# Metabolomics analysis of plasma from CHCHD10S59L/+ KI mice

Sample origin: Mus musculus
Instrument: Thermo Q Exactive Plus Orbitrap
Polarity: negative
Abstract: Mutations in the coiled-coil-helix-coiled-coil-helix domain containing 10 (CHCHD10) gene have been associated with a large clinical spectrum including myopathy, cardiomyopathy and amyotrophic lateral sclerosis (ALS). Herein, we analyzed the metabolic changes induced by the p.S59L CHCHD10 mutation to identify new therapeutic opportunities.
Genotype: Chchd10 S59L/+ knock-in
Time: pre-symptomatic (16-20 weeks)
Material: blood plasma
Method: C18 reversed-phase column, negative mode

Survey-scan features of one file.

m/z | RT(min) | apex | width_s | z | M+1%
351.014 | 5.28 | 2.1e5 | 4 | 1 | 17
340.945 | 5.28 | 2.1e5 | 4 | - | -
134.894 | 5.29 | 9.7e5 | 163 | - | -
61.987 | 5.29 | 3.3e5 | 239 | - | -
136.891 | 5.29 | 3.2e5 | 126 | - | -
118.926 | 5.29 | 2.7e5 | 5 | - | -
218.997 | 5.29 | 2.6e5 | 6 | 1 | 9
249.063 | 5.30 | 9.8e5 | 3 | 1 | 10
99.925 | 5.31 | 6.2e5 | 21 | - | -
117.918 | 5.31 | 1.8e5 | 15 | - | -
150.055 | 5.33 | 2.2e5 | 3 | 1 | 11
100.003 | 5.34 | 6.9e5 | 3 | 1 | 3
262.034 | 5.34 | 6.1e5 | 4 | - | -
99.925 | 5.34 | 5.6e5 | 3 | - | -
118.926 | 5.35 | 2.6e5 | 1 | - | -
172.829 | 5.38 | 8.5e5 | 99 | - | -
118.926 | 5.39 | 2.5e5 | 2 | - | -
168.835 | 5.39 | 1.1e6 | 115 | - | -
118.926 | 5.40 | 2.5e5 | 1 | - | -
213.004 | 5.41 | 2.9e5 | 5 | 1 | 9
118.926 | 5.42 | 2.5e5 | 2 | - | -
118.058 | 5.43 | 2.8e5 | 8 | - | -
261.978 | 5.43 | 2.5e5 | 11 | 1 | 8
146.053 | 5.45 | 2.1e5 | 8 | - | -
185.042 | 5.45 | 2.0e5 | 8 | - | -
159.859 | 5.48 | 2.1e5 | 40 | - | -
195.810 | 5.48 | 1.8e5 | 30 | - | -
411.110 | 5.49 | 2.6e5 | 3 | 1 | 17
157.862 | 5.49 | 3.1e5 | 42 | - | -
197.807 | 5.51 | 2.1e5 | 30 | - | -
209.833 | 5.51 | 2.0e5 | 40 | - | -
229.119 | 5.51 | 1.9e5 | 4 | 1 | 15
122.893 | 5.54 | 3.6e5 | 42 | - | -
205.839 | 5.54 | 5.5e5 | 40 | - | -
118.926 | 5.54 | 2.7e5 | 7 | - | -
367.199 | 5.55 | 2.5e5 | 5 | 1 | 17
315.073 | 5.56 | 2.2e5 | 3 | 1 | 15
428.112 | 5.57 | 5.3e5 | 3 | 1 | 20
207.836 | 5.58 | 5.5e5 | 40 | - | -
253.120 | 5.58 | 2.0e5 | 3 | 1 | 15
194.049 | 5.59 | 2.5e5 | 6 | 1 | 11
118.926 | 5.59 | 2.7e5 | 2 | - | -
285.909 | 5.60 | 2.0e5 | 146 | - | -
195.077 | 5.63 | 1.8e5 | 4 | - | -
158.081 | 5.64 | 1.1e6 | 3 | 1 | 8
118.926 | 5.64 | 2.5e5 | 2 | - | -
343.067 | 5.64 | 2.3e5 | 3 | 1 | 16
225.088 | 5.65 | 3.6e5 | 5 | 1 | 13
271.015 | 5.65 | 3.0e5 | 3 | - | -
286.091 | 5.66 | 5.9e5 | 4 | 1 | 10
184.061 | 5.66 | 4.8e5 | 4 | 1 | 8
318.029 | 5.66 | 2.5e5 | 4 | 1 | 17
306.992 | 5.66 | 1.9e5 | 3 | - | -
117.018 | 5.67 | 2.2e5 | 16 | - | -
151.039 | 5.67 | 1.8e5 | 4 | - | -
118.926 | 5.68 | 2.7e5 | 4 | - | -
174.828 | 5.69 | 3.5e5 | 96 | - | -
117.918 | 5.69 | 1.9e5 | 12 | - | -
176.038 | 5.71 | 1.1e6 | 5 | - | -
357.083 | 5.74 | 6.9e5 | 3 | 1 | 17
118.926 | 5.74 | 2.5e5 | 5 | - | -
200.092 | 5.77 | 2.8e5 | 3 | - | -
266.067 | 5.79 | 2.6e5 | 4 | - | -
153.055 | 5.79 | 1.7e5 | 3 | - | -
109.065 | 5.79 | 2.4e5 | 3 | - | -
275.104 | 5.81 | 2.1e5 | 4 | 1 | 22
118.926 | 5.81 | 2.6e5 | 2 | - | -
212.053 | 5.81 | 2.0e5 | 4 | - | -
203.082 | 5.82 | 3.3e5 | 4 | - | -
329.088 | 5.85 | 4.3e5 | 3 | 1 | 14
118.926 | 5.86 | 2.4e5 | 2 | - | -
189.076 | 5.86 | 2.2e5 | 3 | - | -
203.002 | 5.87 | 2.3e5 | 5 | 1 | 10
117.918 | 5.87 | 2.0e5 | 14 | - | -
118.926 | 5.91 | 2.5e5 | 3 | - | -
99.925 | 5.93 | 6.3e5 | 52 | - | -
395.194 | 5.93 | 6.2e5 | 8 | 1 | 18
168.066 | 5.93 | 2.6e5 | 5 | 1 | 11
118.926 | 5.94 | 2.5e5 | 2 | - | -
164.035 | 5.95 | 4.1e5 | 9 | 1 | 11
93.033 | 5.95 | 4.7e5 | 3 | 1 | 14
118.926 | 5.96 | 2.5e5 | 1 | - | -
118.926 | 5.98 | 2.9e5 | 1 | - | -
287.017 | 5.99 | 2.8e5 | 3 | 1 | 10
129.055 | 5.99 | 2.0e5 | 25 | - | -
313.093 | 6.00 | 1.8e5 | 3 | 1 | 20
187.061 | 6.01 | 2.5e5 | 6 | 1 | 10
249.038 | 6.02 | 8.9e5 | 4 | - | -
163.039 | 6.02 | 4.5e5 | 4 | 1 | 10
325.974 | 6.02 | 3.8e5 | 4 | 1 | 13
175.097 | 6.02 | 2.0e5 | 3 | - | -
135.044 | 6.03 | 3.6e5 | 4 | 1 | 10
99.044 | 6.03 | 2.7e5 | 4 | - | -
202.108 | 6.05 | 2.7e5 | 3 | 1 | 10
179.034 | 6.05 | 2.2e5 | 13 | - | -
173.081 | 6.05 | 1.9e5 | 5 | - | -
118.926 | 6.06 | 2.8e5 | 3 | - | -
118.926 | 6.09 | 2.6e5 | 2 | - | -
68.994 | 6.10 | 1.1e6 | 219 | - | -
231.932 | 6.10 | 5.2e5 | 195 | - | -
344.999 | 6.10 | 3.1e5 | 1 | 1 | 17
134.864 | 6.10 | 3.0e5 | 4 | - | -
248.961 | 6.10 | 2.5e5 | 1 | - | -
160.841 | 6.10 | 2.5e5 | 80 | - | -
187.097 | 6.10 | 2.4e5 | 1 | - | -
215.032 | 6.10 | 2.2e5 | 2 | - | -
162.838 | 6.10 | 2.0e5 | 96 | - | -
342.000 | 6.10 | 1.8e5 | 1 | - | -
118.926 | 6.11 | 2.8e5 | 2 | - | -
75.007 | 6.12 | 1.1e6 | 389 | - | -
382.101 | 6.12 | 1.9e5 | 3 | 1 | 16
117.918 | 6.13 | 2.1e5 | 22 | - | -
289.974 | 6.18 | 2.8e5 | 59 | - | -
118.926 | 6.18 | 2.8e5 | 3 | - | -
204.981 | 6.19 | 3.9e5 | 11 | - | -
248.961 | 6.20 | 1.9e5 | 1 | - | -
342.000 | 6.20 | 1.7e5 | 1 | - | -
118.926 | 6.21 | 2.5e5 | 1 | - | -
215.082 | 6.22 | 1.9e5 | 3 | - | -
118.926 | 6.23 | 2.8e5 | 2 | - | -
168.066 | 6.23 | 2.4e5 | 4 | 1 | 11
131.070 | 6.25 | 2.5e5 | 4 | 1 | 10
259.130 | 6.26 | 7.9e5 | 3 | 1 | 10
146.053 | 6.26 | 3.9e5 | 58 | - | -
117.018 | 6.26 | 2.2e5 | 115 | - | -
207.114 | 6.26 | 1.9e5 | 4 | - | -
202.108 | 6.28 | 5.9e5 | 3 | 1 | 11
295.985 | 6.28 | 1.8e5 | 8 | - | -
101.060 | 6.29 | 4.4e5 | 61 | - | -
118.926 | 6.29 | 2.8e5 | 3 | - | -
90.932 | 6.29 | 2.1e5 | 199 | - | -
224.054 | 6.29 | 1.9e5 | 4 | - | -
180.030 | 6.30 | 3.9e5 | 4 | - | -
119.034 | 6.30 | 3.3e5 | 34 | - | -
229.003 | 6.32 | 1.8e5 | 38 | - | -
167.032 | 6.33 | 8.4e5 | 49 | - | -
117.918 | 6.33 | 2.1e5 | 1 | - | -
226.070 | 6.34 | 2.1e5 | 5 | - | -
239.104 | 6.35 | 1.8e5 | 3 | 1 | 13
144.045 | 6.39 | 4.0e5 | 6 | - | -
224.056 | 6.40 | 7.7e5 | 3 | 1 | 13
118.926 | 6.40 | 2.8e5 | 6 | - | -
276.157 | 6.41 | 2.7e5 | 7 | - | -
146.938 | 6.41 | 2.0e5 | 314 | - | -
169.013 | 6.43 | 5.0e5 | 3 | 1 | 10
125.023 | 6.43 | 1.8e5 | 12 | - | -
199.061 | 6.45 | 1.8e5 | 4 | - | -
118.926 | 6.48 | 2.6e5 | 1 | - | -
117.918 | 6.49 | 2.3e5 | 10 | - | -
171.066 | 6.49 | 1.8e5 | 26 | - | -
281.112 | 6.50 | 2.7e5 | 4 | 1 | 16
233.013 | 6.50 | 1.8e5 | 5 | - | -
219.087 | 6.50 | 6.3e5 | 23 | - | -
96.968 | 6.52 | 4.2e5 | 128 | - | -
285.182 | 6.52 | 2.3e5 | 3 | 1 | 13
359.099 | 6.55 | 3.7e5 | 3 | 1 | 19
156.066 | 6.55 | 2.8e5 | 5 | 1 | 10
308.078 | 6.56 | 4.1e5 | 4 | 1 | 18
179.046 | 6.56 | 1.8e5 | 4 | - | -
119.034 | 6.57 | 3.4e5 | 34 | - | -
118.926 | 6.58 | 2.8e5 | 6 | - | -
226.070 | 6.58 | 8.2e5 | 4 | 1 | 8
190.928 | 6.58 | 2.3e5 | 200 | - | -
174.022 | 6.59 | 6.1e5 | 6 | - | -
122.893 | 6.59 | 3.9e5 | 82 | - | -
146.960 | 6.59 | 2.9e5 | 81 | - | -
117.918 | 6.59 | 2.4e5 | 11 | - | -
337.144 | 6.59 | 3.1e5 | 3 | 1 | 13
118.926 | 6.62 | 2.6e5 | 2 | - | -
217.865 | 6.63 | 4.5e5 | 114 | - | -
337.055 | 6.66 | 1.8e5 | 4 | 1 | 16
99.925 | 6.66 | 7.3e5 | 31 | - | -
118.926 | 6.67 | 2.7e5 | 2 | - | -
118.926 | 6.69 | 2.7e5 | 2 | - | -
162.019 | 6.69 | 3.2e5 | 3 | - | -
232.976 | 6.71 | 6.6e5 | 9 | 1 | 9
118.926 | 6.72 | 2.6e5 | 1 | - | -
202.108 | 6.73 | 7.6e5 | 4 | 1 | 9
118.926 | 6.74 | 2.6e5 | 2 | - | -
321.149 | 6.76 | 3.6e5 | 3 | 1 | 14
99.925 | 6.77 | 7.0e5 | 5 | - | -
250.033 | 6.77 | 4.7e5 | 3 | 1 | 11
122.024 | 6.77 | 1.8e5 | 19 | - | -
182.045 | 6.77 | 7.1e5 | 4 | 1 | 9
314.209 | 6.77 | 3.8e5 | 3 | 1 | 17
123.031 | 6.77 | 2.9e5 | 3 | - | -
157.011 | 6.79 | 1.9e5 | 100 | - | -
118.926 | 6.81 | 2.7e5 | 3 | - | -
127.039 | 6.85 | 3.6e5 | 4 | - | -
304.014 | 6.86 | 4.6e5 | 7 | - | -
217.984 | 6.86 | 3.0e5 | 8 | - | -
118.926 | 6.88 | 2.9e5 | 5 | - | -
244.119 | 6.89 | 4.7e5 | 6 | - | -
299.078 | 6.90 | 4.9e5 | 4 | 1 | 16
137.023 | 6.90 | 2.5e5 | 8 | - | -
175.097 | 6.90 | 2.2e5 | 4 | - | -
189.076 | 6.90 | 2.1e5 | 35 | - | -
279.102 | 6.91 | 2.8e5 | 4 | - | -
315.097 | 6.94 | 4.2e5 | 3 | 1 | 14
118.926 | 6.94 | 2.6e5 | 2 | - | -
251.114 | 6.95 | 2.6e5 | 7 | 1 | 13
118.926 | 6.95 | 2.6e5 | 3 | - | -
119.034 | 6.98 | 3.6e5 | 4 | - | -
143.070 | 6.98 | 2.5e5 | 4 | - | -
303.063 | 6.99 | 3.0e5 | 4 | 1 | 16
114.091 | 7.00 | 2.2e5 | 4 | - | -
206.046 | 7.01 | 5.1e5 | 3 | - | -
74.023 | 7.01 | 3.1e5 | 4 | - | -
303.005 | 7.01 | 2.9e5 | 4 | - | -
288.041 | 7.01 | 2.4e5 | 4 | - | -
117.918 | 7.01 | 2.4e5 | 20 | - | -
216.041 | 7.01 | 2.2e5 | 5 | - | -
109.028 | 7.01 | 3.7e5 | 11 | - | -
118.926 | 7.01 | 2.8e5 | 2 | - | -
190.982 | 7.02 | 2.7e5 | 9 | - | -
189.989 | 7.04 | 4.1e5 | 9 | - | -
118.926 | 7.05 | 2.7e5 | 4 | - | -
323.135 | 7.06 | 4.7e5 | 3 | 1 | 15
144.923 | 7.06 | 8.6e5 | 109 | - | -
157.050 | 7.06 | 1.7e5 | 5 | - | -
117.918 | 7.08 | 2.6e5 | 5 | - | -
233.012 | 7.10 | 1.8e5 | 4 | - | -
236.010 | 7.10 | 4.2e5 | 4 | 1 | 12
308.009 | 7.10 | 4.0e5 | 4 | 1 | 14
379.092 | 7.11 | 2.8e5 | 3 | 1 | 18
368.979 | 7.11 | 2.4e5 | 4 | 1 | 17
355.000 | 7.11 | 2.2e5 | 4 | 1 | 16
277.977 | 7.11 | 2.7e5 | 4 | - | -
340.984 | 7.11 | 2.5e5 | 4 | - | -
215.868 | 7.11 | 7.6e5 | 115 | - | -
322.974 | 7.11 | 2.0e5 | 5 | - | -
220.065 | 7.12 | 3.1e5 | 3 | 1 | 12
136.871 | 7.12 | 3.3e5 | 112 | 1 | 10
314.026 | 7.13 | 2.0e5 | 5 | - | -
119.034 | 7.15 | 3.7e5 | 25 | - | -
234.077 | 7.15 | 3.4e5 | 4 | 1 | 13
118.926 | 7.15 | 2.7e5 | 2 | - | -
282.990 | 7.17 | 3.3e5 | 6 | 1 | 12
136.871 | 7.19 | 3.1e5 | 43 | - | -
118.926 | 7.19 | 2.6e5 | 2 | - | -
220.061 | 7.20 | 2.0e5 | 4 | 1 | 15
433.115 | 7.23 | 2.5e5 | 4 | 1 | 23
118.926 | 7.25 | 2.6e5 | 3 | - | -
252.088 | 7.26 | 1.2e6 | 3 | 1 | 13
244.119 | 7.26 | 4.1e5 | 6 | 1 | 12
314.173 | 7.28 | 4.3e5 | 3 | 1 | 16
201.076 | 7.28 | 4.0e5 | 12 | 1 | 10
111.080 | 7.30 | 2.2e5 | 3 | - | -
180.033 | 7.31 | 6.0e5 | 7 | - | -
203.092 | 7.31 | 2.5e5 | 5 | - | -
363.026 | 7.31 | 2.3e5 | 3 | 1 | 22
118.926 | 7.31 | 2.7e5 | 3 | - | -
202.054 | 7.31 | 1.8e5 | 4 | - | -
146.960 | 7.32 | 3.5e5 | 44 | - | -
341.088 | 7.36 | 2.1e5 | 4 | 1 | 22
259.073 | 7.37 | 1.9e5 | 4 | 1 | 16
217.017 | 7.38 | 9.9e5 | 5 | - | -
118.926 | 7.38 | 2.9e5 | 1 | - | -
131.070 | 7.39 | 8.1e5 | 4 | - | -
199.058 | 7.40 | 2.0e5 | 3 | - | -
118.926 | 7.41 | 2.8e5 | 2 | - | -
277.003 | 7.43 | 1.8e5 | 5 | - | -
61.987 | 7.45 | 3.2e5 | 43 | - | -
332.126 | 7.46 | 2.7e5 | 3 | 1 | 18
314.950 | 7.46 | 2.0e5 | 6 | - | -
227.997 | 7.47 | 3.0e5 | 6 | - | -
320.967 | 7.47 | 2.2e5 | 6 | - | -
170.082 | 7.48 | 5.7e5 | 4 | 1 | 11
247.995 | 7.48 | 3.0e5 | 7 | - | -
317.092 | 7.48 | 2.1e5 | 7 | - | -
118.926 | 7.52 | 2.8e5 | 11 | - | -
107.049 | 7.53 | 3.2e5 | 1 | - | -
456.272 | 7.54 | 3.8e5 | 3 | 1 | 26
266.079 | 7.54 | 2.0e5 | 3 | - | -
181.048 | 7.54 | 6.2e5 | 17 | 1 | 8
203.056 | 7.54 | 1.9e5 | 21 | 1 | 10
243.135 | 7.54 | 6.5e5 | 4 | - | -
107.049 | 7.54 | 3.9e5 | 2 | 1 | 9
151.039 | 7.54 | 3.5e5 | 5 | - | -
202.108 | 7.54 | 3.0e5 | 3 | 1 | 15
119.034 | 7.55 | 3.3e5 | 4 | - | -
116.071 | 7.55 | 2.0e5 | 2 | - | -
202.083 | 7.55 | 1.9e5 | 3 | - | -
160.069 | 7.56 | 3.4e5 | 19 | 1 | 12
116.071 | 7.57 | 1.8e5 | 2 | - | -
293.125 | 7.57 | 4.5e5 | 4 | 1 | 13
130.086 | 7.58 | 2.2e5 | 4 | - | -
331.140 | 7.60 | 2.9e5 | 6 | - | -
200.986 | 7.62 | 5.5e5 | 6 | - | -
118.991 | 7.62 | 1.7e5 | 17 | - | -
118.926 | 7.62 | 2.9e5 | 3 | - | -
162.982 | 7.62 | 1.8e5 | 17 | - | -
146.960 | 7.63 | 3.5e5 | 21 | - | -
208.065 | 7.63 | 3.3e5 | 5 | - | -
328.989 | 7.63 | 2.2e5 | 4 | - | -
295.140 | 7.67 | 2.9e5 | 4 | 1 | 13
210.077 | 7.68 | 4.7e5 | 3 | 1 | 11
144.923 | 7.68 | 1.0e6 | 38 | - | -
118.926 | 7.70 | 3.0e5 | 3 | - | -
216.124 | 7.70 | 2.6e5 | 4 | 1 | 13
235.072 | 7.70 | 2.1e5 | 4 | 1 | 16
216.981 | 7.71 | 2.1e5 | 10 | - | -
117.918 | 7.72 | 3.1e5 | 38 | - | -
155.070 | 7.72 | 1.8e5 | 4 | - | -
293.125 | 7.73 | 2.9e5 | 4 | 1 | 15
186.113 | 7.73 | 5.6e5 | 19 | - | -
118.926 | 7.73 | 2.7e5 | 4 | - | -
114.933 | 7.74 | 5.3e5 | 23 | - | -
250.025 | 7.75 | 3.7e5 | 4 | 1 | 15
134.874 | 7.75 | 2.6e5 | 154 | - | -
299.198 | 7.75 | 2.4e5 | 3 | 1 | 18
291.992 | 7.75 | 1.8e5 | 4 | - | -
74.023 | 7.76 | 9.4e5 | 4 | 1 | 3
99.925 | 7.76 | 8.5e5 | 62 | - | -
336.990 | 7.76 | 3.5e5 | 4 | - | -
395.060 | 7.76 | 3.5e5 | 4 | 1 | 19
328.042 | 7.76 | 3.2e5 | 4 | 1 | 17
385.141 | 7.76 | 2.1e5 | 3 | 1 | 25
322.025 | 7.77 | 3.8e5 | 4 | - | -
407.123 | 7.77 | 1.9e5 | 3 | - | -
118.926 | 7.77 | 3.0e5 | 2 | - | -
336.073 | 7.77 | 2.6e5 | 4 | 1 | 23
244.119 | 7.78 | 2.6e5 | 8 | - | -
144.922 | 7.79 | 9.8e5 | 6 | - | -
178.977 | 7.79 | 1.8e5 | 199 | - | -
113.925 | 7.80 | 5.2e5 | 146 | - | -
117.918 | 7.80 | 3.1e5 | 4 | - | -
171.066 | 7.80 | 1.9e5 | 7 | - | -
233.103 | 7.80 | 2.8e5 | 9 | - | -
114.933 | 7.81 | 4.6e5 | 2 | - | -
93.033 | 7.83 | 5.5e5 | 2 | - | -
61.987 | 7.83 | 3.0e5 | 7 | - | -
212.093 | 7.83 | 2.5e5 | 5 | - | -
258.135 | 7.84 | 4.6e5 | 3 | 1 | 13
261.008 | 7.84 | 8.6e5 | 5 | 1 | 10
93.033 | 7.84 | 6.5e5 | 1 | - | -
286.003 | 7.84 | 3.5e5 | 6 | 1 | 14
118.926 | 7.85 | 3.3e5 | 5 | - | -
114.933 | 7.87 | 5.1e5 | 8 | - | -
331.133 | 7.87 | 2.0e5 | 4 | - | -
412.175 | 7.87 | 2.0e5 | 3 | 1 | 20
79.956 | 7.87 | 2.0e5 | 2 | - | -
175.990 | 7.87 | 2.5e5 | 9 | 1 | 16
302.950 | 7.89 | 3.8e5 | 9 | 1 | 17
368.972 | 7.89 | 7.2e5 | 7 | - | -
226.069 | 7.89 | 2.7e5 | 4 | - | -
230.950 | 7.89 | 2.3e5 | 9 | - | -
144.922 | 7.90 | 1.0e6 | 4 | - | -
103.919 | 7.90 | 6.0e5 | 43 | - | -
250.072 | 7.90 | 5.8e5 | 5 | 1 | 16
308.967 | 7.90 | 2.6e5 | 9 | 1 | 9
261.088 | 7.90 | 3.4e5 | 5 | 1 | 18
173.990 | 7.91 | 5.9e5 | 9 | - | -
79.956 | 7.91 | 2.2e5 | 7 | - | -
240.979 | 7.92 | 1.2e6 | 9 | - | -
93.033 | 7.93 | 1.0e6 | 8 | - | -
387.167 | 7.93 | 3.2e5 | 3 | 1 | 26
290.035 | 7.93 | 2.3e5 | 4 | - | -
257.969 | 7.93 | 2.3e5 | 11 | - | -
165.019 | 7.93 | 3.2e5 | 49 | - | -
221.045 | 7.93 | 2.5e5 | 4 | - | -
119.034 | 7.94 | 3.9e5 | 26 | - | -
135.044 | 7.94 | 1.1e6 | 4 | 1 | 8
144.922 | 7.94 | 9.3e5 | 2 | - | -
319.113 | 7.94 | 5.4e5 | 4 | 1 | 15
144.922 | 7.96 | 1.0e6 | 2 | - | -
241.119 | 7.96 | 6.1e5 | 3 | 1 | 12
203.092 | 7.97 | 3.9e5 | 9 | - | -
283.083 | 7.98 | 2.0e5 | 3 | - | -
170.082 | 7.98 | 4.6e5 | 4 | 1 | 9
258.992 | 7.99 | 2.4e5 | 9 | - | -
260.151 | 7.99 | 2.0e5 | 3 | 1 | 17
223.181 | 8.01 | 6.4e5 | 62 | 1 | 16
293.125 | 8.01 | 2.5e5 | 3 | 1 | 13
213.077 | 8.01 | 2.0e5 | 15 | - | -
190.050 | 8.02 | 1.1e6 | 3 | - | -
199.058 | 8.02 | 1.9e5 | 10 | - | -
185.081 | 8.02 | 4.1e5 | 8 | - | -
172.097 | 8.02 | 3.0e5 | 5 | - | -
146.060 | 8.02 | 1.8e5 | 3 | - | -
79.956 | 8.03 | 1.8e5 | 1 | - | -
233.103 | 8.04 | 3.9e5 | 5 | 1 | 12
114.933 | 8.05 | 5.5e5 | 6 | - | -
192.928 | 8.05 | 1.9e5 | 177 | - | -
355.149 | 8.05 | 1.9e5 | 3 | - | -
79.956 | 8.05 | 2.8e5 | 1 | - | -
250.112 | 8.06 | 1.9e5 | 3 | - | -
387.167 | 8.08 | 4.7e5 | 3 | 1 | 24
258.135 | 8.08 | 5.2e5 | 3 | 1 | 17
280.144 | 8.09 | 1.1e6 | 6 | - | -
266.128 | 8.09 | 2.8e5 | 5 | 1 | 15
282.141 | 8.09 | 3.8e5 | 5 | 1 | 16
118.926 | 8.09 | 3.2e5 | 5 | - | -
170.118 | 8.09 | 2.0e5 | 5 | - | -
144.922 | 8.10 | 1.1e6 | 11 | - | -
149.023 | 8.10 | 9.1e5 | 7 | - | -
134.894 | 8.10 | 8.0e5 | 24 | - | -
79.956 | 8.10 | 4.9e5 | 3 | - | -
99.925 | 8.10 | 9.5e5 | 18 | - | -
164.071 | 8.10 | 2.7e5 | 3 | - | -
